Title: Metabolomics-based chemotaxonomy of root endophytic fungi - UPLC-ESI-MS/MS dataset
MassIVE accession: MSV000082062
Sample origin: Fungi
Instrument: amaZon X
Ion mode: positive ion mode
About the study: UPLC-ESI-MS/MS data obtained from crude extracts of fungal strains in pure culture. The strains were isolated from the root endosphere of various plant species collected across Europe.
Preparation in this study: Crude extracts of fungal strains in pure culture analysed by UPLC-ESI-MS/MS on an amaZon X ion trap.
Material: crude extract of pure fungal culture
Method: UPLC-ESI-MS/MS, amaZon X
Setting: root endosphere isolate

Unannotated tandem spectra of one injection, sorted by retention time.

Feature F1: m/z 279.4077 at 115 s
**Intense, over 50%** 180.0545
**Moderate, 15 to 50%** 219.0528,262.0912
**Faint, up to 15%** 146.1470,147.9975,148.1465,149.9906,154.0532,160.9655,164.0223,170.1157,177.1206,185.0528,190.0217,195.0832,195.9907,201.0139,205.2290,219.9521,220.7491,230.0375,243.2164,245.2368,247.9955,249.8026,251.9933,261.2704,263.1750

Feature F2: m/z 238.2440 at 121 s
**Intense, over 50%** 206.0031
**Moderate, 15 to 50%** 118.1084,219.0078
**Faint, up to 15%** 110.1469,119.0068,135.1772,145.0178,167.0844,174.9902,176.9903,190.1156,190.9278,192.0389,192.8655,193.0626,195.0701,206.2643,207.0695,208.8958,213.8769,217.1853,219.1800,219.8967,222.0220

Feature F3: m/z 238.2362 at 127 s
**Intense, over 50%** 206.0703
**Moderate, 15 to 50%** 219.0518
**Faint, up to 15%** 117.9831,123.1380,124.0532,125.1467,133.0842,149.0223,150.0815,191.1465,194.9643,195.1210,207.1269,207.8988,211.0638,213.8491,219.8693,220.0867,221.1163

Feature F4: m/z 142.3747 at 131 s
**Intense, over 50%** 119.9906

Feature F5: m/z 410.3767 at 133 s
**Intense, over 50%** 283.1839
**Moderate, 15 to 50%** 162.0887,163.1989,190.0525,191.1302,284.1456,289.0240,336.1629,338.1373,365.0367,393.3339
**Faint, up to 15%** 134.0721,231.0702,245.1467,290.1264,321.0274,323.0860,334.2515,336.9192,351.2110,383.0568,387.7790,388.2971,389.2457,390.8755,391.0647,392.7453,399.1158

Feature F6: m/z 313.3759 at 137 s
**Intense, over 50%** 109.1354,248.8873,286.9846,297.0842
**Moderate, 15 to 50%** 101.1145,103.1095,105.0400,123.0844,151.1753,163.1468,166.1157,170.0843,182.1140,182.9906,200.9908,212.0840,225.9595,235.1468,239.1429,257.2407,258.2768,266.9280,271.9590,277.1469,283.0256,284.8656,290.7141,295.1473

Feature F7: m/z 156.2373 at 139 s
**Intense, over 50%** 128.0842,145.8967
**Moderate, 15 to 50%** 129.1731,139.9886

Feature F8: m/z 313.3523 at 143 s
**Intense, over 50%** 109.1026,257.1953,269.9976,296.9650
**Moderate, 15 to 50%** 123.0449,136.1234,189.0530,221.8655,227.8670,234.2746,250.9909,252.0530,267.9001,269.0706,273.0243,276.7721,277.1803,282.9381,284.9286,285.8662,286.9818,294.2056,295.1380,295.7761,296.3054,301.1469
**Faint, up to 15%** 195.9906,219.1786

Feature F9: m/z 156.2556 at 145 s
**Intense, over 50%** 123.9678,124.2739
**Faint, up to 15%** 128.2046

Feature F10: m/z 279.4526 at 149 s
**Intense, over 50%** 180.0556
**Moderate, 15 to 50%** 153.1383,182.0977,207.0813,219.0420,245.2566,261.0943
**Faint, up to 15%** 112.0468,119.8336,147.0028,148.9580,165.1264,178.0530,202.0220,209.0532,212.0531,215.0143,219.9995,232.8661,234.9234,235.9905,236.1840,236.8725,245.0193,250.8037,262.1443,263.0911,277.8046

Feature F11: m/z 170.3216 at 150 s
**Intense, over 50%** 128.0565,141.0228
**Moderate, 15 to 50%** 128.9879,151.1220
**Faint, up to 15%** 120.9682

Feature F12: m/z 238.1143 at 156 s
**Intense, over 50%** 206.0511
**Moderate, 15 to 50%** 118.0605
**Faint, up to 15%** 107.1109,114.0216,119.0218,120.0522,123.1469,133.0222,139.0215,165.0609,177.0825,190.9916,192.0391,192.9955,196.9756,203.2091,207.0742,209.0213,210.8185,213.8343,216.9586,218.8744,219.2763,220.0247,220.9281,221.1333
